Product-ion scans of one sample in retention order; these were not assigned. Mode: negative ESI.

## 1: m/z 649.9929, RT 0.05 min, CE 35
(241.9875,36)
(242.0031,34)
(285.1088,52)
(305.9321,38)
(315.6765,44)
(315.7076,100)
(401.9197,44)
(402.0410,36)
(409.1947,46)
(467.6667,46)
(494.8022,46)
(546.3685,41)
(553.5417,33)
(608.6927,77)
(613.4421,39)
(613.9426,39)
(617.2423,35)
(617.3468,52)

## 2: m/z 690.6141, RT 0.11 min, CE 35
(229.2124,16)
(269.1695,14)
(409.2417,18)
(416.8188,15)
(455.4480,16)
(500.1757,15)
(501.9988,21)
(502.2473,27)
(503.7408,13)
(503.8693,19)
(552.4780,29)
(557.0107,12)
(628.8605,18)
(629.1364,12)
(629.2980,15)
(649.9860,100)
(660.0404,14)
(660.1819,12)

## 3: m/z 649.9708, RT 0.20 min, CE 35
(268.1513,58)
(394.4697,69)
(427.8766,71)
(437.4169,93)
(441.8317,65)
(480.1558,61)
(552.8246,100)
(605.6007,88)
(605.8999,97)
(630.0364,70)
(630.5858,58)

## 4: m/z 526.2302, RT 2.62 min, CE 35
(178.2090,45)
(183.1995,44)
(187.1830,33)
(203.9569,36)
(268.8156,36)
(279.7753,30)
(282.0322,32)
(285.1216,32)
(315.7313,32)
(315.7532,58)
(356.4035,33)
(366.0041,33)
(366.1201,34)
(409.1197,32)
(409.1433,41)
(409.2804,83)
(480.4861,100)
(523.1108,41)

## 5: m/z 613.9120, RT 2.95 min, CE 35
(160.9902,41)
(165.9563,73)
(176.0351,70)
(176.0434,47)
(197.8408,48)
(236.1698,39)
(236.2181,46)
(255.7601,44)
(378.6682,71)
(387.2040,48)
(413.2688,60)
(425.0350,100)
(434.8318,68)
(441.8368,41)
(460.4520,74)
(474.0114,97)
(547.2463,47)

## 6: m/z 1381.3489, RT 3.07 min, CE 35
(502.2948,49)
(543.1893,75)
(552.5671,100)
(613.5810,58)
(669.5851,49)
(690.2731,63)
(788.2915,56)
(788.8058,56)
(789.0157,55)
(789.3571,67)
(836.8045,55)
(871.7762,51)
(1127.6648,53)
(1219.4008,53)
(1220.5649,51)
(1222.3541,54)
(1222.7744,54)
(1223.4169,49)

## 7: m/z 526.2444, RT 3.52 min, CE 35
(172.1597,34)
(192.0057,34)
(198.0074,36)
(198.0272,42)
(198.0537,32)
(226.2652,35)
(244.7497,61)
(256.9980,72)
(315.7371,100)
(315.7727,51)
(325.0265,47)
(380.9660,42)
(381.0790,41)
(425.0312,81)
(496.3399,31)
(496.4650,39)
(501.9309,40)
(502.0275,34)

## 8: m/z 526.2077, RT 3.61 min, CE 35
(166.9737,75)
(221.0205,80)
(251.1591,100)
(308.1671,47)
(341.1613,44)
(341.1784,50)
(341.2973,46)
(357.1731,52)
(357.2501,42)
(424.1040,47)
(424.1384,55)
(458.3694,45)
(458.4122,53)
(471.0049,43)
(487.7940,50)
(488.0581,46)
(488.1424,54)
(494.9201,41)

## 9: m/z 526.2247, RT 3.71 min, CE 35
(134.0746,26)
(140.8658,25)
(147.8253,22)
(173.9988,34)
(230.1942,48)
(235.8246,55)
(273.8797,32)
(276.2660,62)
(315.7330,81)
(334.8955,22)
(340.1002,21)
(378.9743,31)
(379.2654,22)
(436.3149,23)
(480.5299,23)
(503.7292,31)
(504.1359,29)
(526.2217,100)

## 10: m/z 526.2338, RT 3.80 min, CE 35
(133.1345,26)
(141.9792,26)
(149.9557,26)
(151.0346,33)
(164.2128,26)
(169.9902,33)
(206.1605,34)
(285.9343,29)
(304.9391,31)
(337.7522,27)
(366.2732,31)
(371.0840,29)
(371.1192,26)
(371.3336,28)
(442.0153,61)
(480.3601,29)
(480.4905,100)
(501.9991,25)

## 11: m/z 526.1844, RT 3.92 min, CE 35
(136.0363,10)
(136.0531,10)
(227.7836,12)
(227.8482,14)
(285.1081,9)
(344.0800,14)
(356.3082,12)
(409.8937,10)
(481.4398,9)
(526.1883,100)

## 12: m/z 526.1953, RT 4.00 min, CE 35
(195.9840,19)
(209.9932,19)
(214.2330,16)
(236.1712,16)
(236.1844,16)
(236.2059,16)
(240.2083,17)
(240.2211,19)
(254.0938,17)
(278.9006,16)
(315.7241,50)
(333.9043,18)
(340.0891,16)
(340.1458,19)
(381.0509,28)
(381.0798,19)
(502.3404,16)
(526.1987,100)

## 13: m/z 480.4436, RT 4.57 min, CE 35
(130.1300,38)
(136.9780,35)
(144.1906,30)
(147.9285,39)
(160.9089,38)
(160.9445,28)
(161.0651,30)
(161.8543,50)
(177.8549,57)
(178.9909,32)
(283.7038,31)
(300.9072,34)
(301.0221,35)
(315.7367,100)
(317.2310,28)
(340.2440,32)
(394.6671,80)
(480.4464,75)

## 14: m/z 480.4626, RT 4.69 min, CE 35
(137.9453,38)
(137.9557,48)
(144.0777,92)
(144.0837,37)
(161.0303,37)
(166.8026,43)
(166.8135,36)
(166.8224,41)
(167.9068,50)
(169.8978,42)
(180.2306,51)
(181.9799,41)
(183.9165,43)
(276.2657,100)
(373.7668,44)
(373.9182,37)
(430.3665,39)
(469.9145,38)

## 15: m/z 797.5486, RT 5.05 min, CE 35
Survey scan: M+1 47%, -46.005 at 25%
(233.8429,27)
(234.1247,21)
(263.1418,25)
(312.2289,22)
(313.9166,22)
(345.0291,21)
(434.5103,22)
(440.4864,27)
(441.1033,33)
(441.3014,30)
(551.9666,40)
(588.3638,31)
(649.5651,26)
(653.6182,21)
(690.1708,25)
(690.5419,21)
(721.7074,21)
(751.5354,100)

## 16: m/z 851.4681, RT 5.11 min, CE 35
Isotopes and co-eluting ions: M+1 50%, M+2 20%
(231.2773,16)
(231.2800,17)
(315.7300,39)
(341.6610,16)
(348.7603,17)
(451.2310,18)
(459.9611,16)
(460.0951,25)
(460.1972,27)
(547.6722,20)
(547.7880,19)
(552.6074,21)
(690.8070,21)
(721.8151,15)
(736.7029,100)
(737.1923,16)
(738.8113,19)
(834.4387,26)

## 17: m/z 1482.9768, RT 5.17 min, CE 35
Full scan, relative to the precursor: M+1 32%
(441.8351,58)
(441.9653,61)
(480.4870,75)
(502.5985,73)
(509.4885,82)
(509.6840,84)
(534.5441,57)
(552.4554,79)
(614.0185,87)
(817.2007,63)
(817.3430,64)
(865.0674,61)
(942.4720,100)
(961.0447,89)
(1086.2705,78)
(1089.1693,63)

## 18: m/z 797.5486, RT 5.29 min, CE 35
(290.8163,30)
(307.3615,31)
(314.9986,34)
(367.1117,29)
(367.2572,31)
(411.6956,31)
(480.3424,34)
(517.9805,27)
(518.2168,30)
(518.4023,26)
(525.1511,31)
(553.6766,37)
(555.4088,31)
(596.8500,29)
(597.0784,30)
(679.4614,29)
(694.9628,58)
(736.7258,100)

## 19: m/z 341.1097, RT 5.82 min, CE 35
(97.0635,44)
(97.9966,41)
(98.0011,30)
(106.9875,33)
(106.9949,32)
(120.1279,40)
(147.9469,30)
(179.0561,80)
(190.8257,38)
(190.8483,32)
(236.7500,35)
(236.7962,32)
(242.1122,65)
(285.9405,37)
(285.9832,33)
(295.1019,100)
(331.9759,35)
(334.8893,60)

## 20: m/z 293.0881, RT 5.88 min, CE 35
(73.9258,81)
(73.9281,75)
(90.9767,84)
(95.0032,76)
(102.9954,88)
(111.8591,99)
(111.8740,96)
(115.9877,90)
(151.9612,83)
(152.0795,100)
(186.8224,86)

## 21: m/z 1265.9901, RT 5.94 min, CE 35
(341.0741,40)
(394.6860,93)
(409.1338,57)
(460.4506,100)
(517.0838,42)
(581.5343,72)
(627.4215,71)
(637.3293,65)
(649.9301,44)
(685.0471,48)
(690.7930,40)

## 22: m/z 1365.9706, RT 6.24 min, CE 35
(441.9676,45)
(442.0394,100)
(465.0344,56)
(473.4948,46)
(473.7404,75)
(488.9964,69)
(508.5353,74)
(553.3240,58)
(558.3644,48)
(558.7708,50)
(558.8435,51)
(581.5801,84)
(649.7460,56)
(650.3486,55)
(774.2539,49)
(955.7018,86)
(956.5732,71)
(1029.7792,49)

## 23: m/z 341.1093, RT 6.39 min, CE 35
(88.0100,29)
(109.9125,46)
(129.9286,36)
(211.2311,35)
(248.2891,33)
(251.3047,39)
(258.9816,36)
(259.0459,50)
(290.8554,49)
(290.9401,33)
(294.1871,56)
(295.1056,100)
(315.7266,63)

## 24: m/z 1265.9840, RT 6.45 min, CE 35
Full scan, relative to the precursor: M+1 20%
(409.2709,75)
(415.3835,49)
(442.0163,77)
(492.9165,46)
(493.2016,39)
(502.2608,64)
(512.7303,46)
(552.5546,92)
(581.6478,100)
(613.4565,49)
(613.6982,70)
(613.9518,72)
(690.3774,36)
(844.7036,38)
(845.4756,46)
(950.8747,35)
(1012.0725,42)
(1013.2461,46)

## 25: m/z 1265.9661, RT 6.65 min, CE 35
(381.0436,80)
(435.8312,100)
(438.0965,60)
(438.1277,48)
(526.3029,47)
(526.3677,50)
(527.3802,58)
(581.8521,55)
(600.0952,53)
(638.5370,66)
(690.6082,64)
(696.1221,62)
(703.6416,50)
(810.7762,47)
(811.3832,83)
(1100.6771,56)
(1100.8174,62)
(1104.5105,82)

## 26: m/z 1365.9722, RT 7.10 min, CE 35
(431.1541,52)
(461.7679,87)
(461.8418,47)
(526.2421,100)
(590.2126,62)
(690.5593,65)
(736.3593,63)
(736.5552,47)
(736.9175,53)
(1003.2375,51)
(1154.7710,54)
(1169.9659,59)
(1172.1913,46)
(1357.0309,52)
(1357.5209,47)
(1359.0652,64)
(1359.5886,46)
(1359.8910,59)

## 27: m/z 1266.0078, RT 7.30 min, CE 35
(409.2948,39)
(457.9464,27)
(458.0770,28)
(483.4681,28)
(502.1061,25)
(525.4379,24)
(526.1984,100)
(526.4228,25)
(589.4542,35)
(613.5030,25)
(632.1501,25)
(632.7700,28)
(632.8221,33)
(649.6371,24)
(649.7032,24)
(650.0120,68)
(879.9178,34)
(910.5152,30)

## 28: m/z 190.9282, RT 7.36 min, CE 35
(127.8914,6)
(146.9386,100)
(173.0456,6)

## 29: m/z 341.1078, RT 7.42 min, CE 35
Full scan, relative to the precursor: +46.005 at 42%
(88.9361,62)
(107.1463,100)
(149.0037,43)
(156.8782,97)
(165.0115,48)
(229.1947,72)
(232.8031,59)
(232.8510,79)
(232.8779,46)
(243.0425,49)
(270.2731,63)
(270.3003,67)

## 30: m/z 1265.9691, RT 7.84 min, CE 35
(480.3477,47)
(480.4276,73)
(539.0040,100)
(558.8766,45)
(559.1014,61)
(565.2245,47)
(581.4299,49)
(649.9178,59)
(757.5140,66)
(812.9053,72)
(848.8536,57)
(849.2245,81)

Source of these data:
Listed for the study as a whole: Petroselinum crispum, blank sample
MS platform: LTQ-FT (Thermo Fisher Scientific)
Sample: organism: Petroselinum crispum; cultivar: Paramount; treatment: greenhouse grown, 34S labeled; tissue: shoot
Study: LC-MS analysis of parsley
Repository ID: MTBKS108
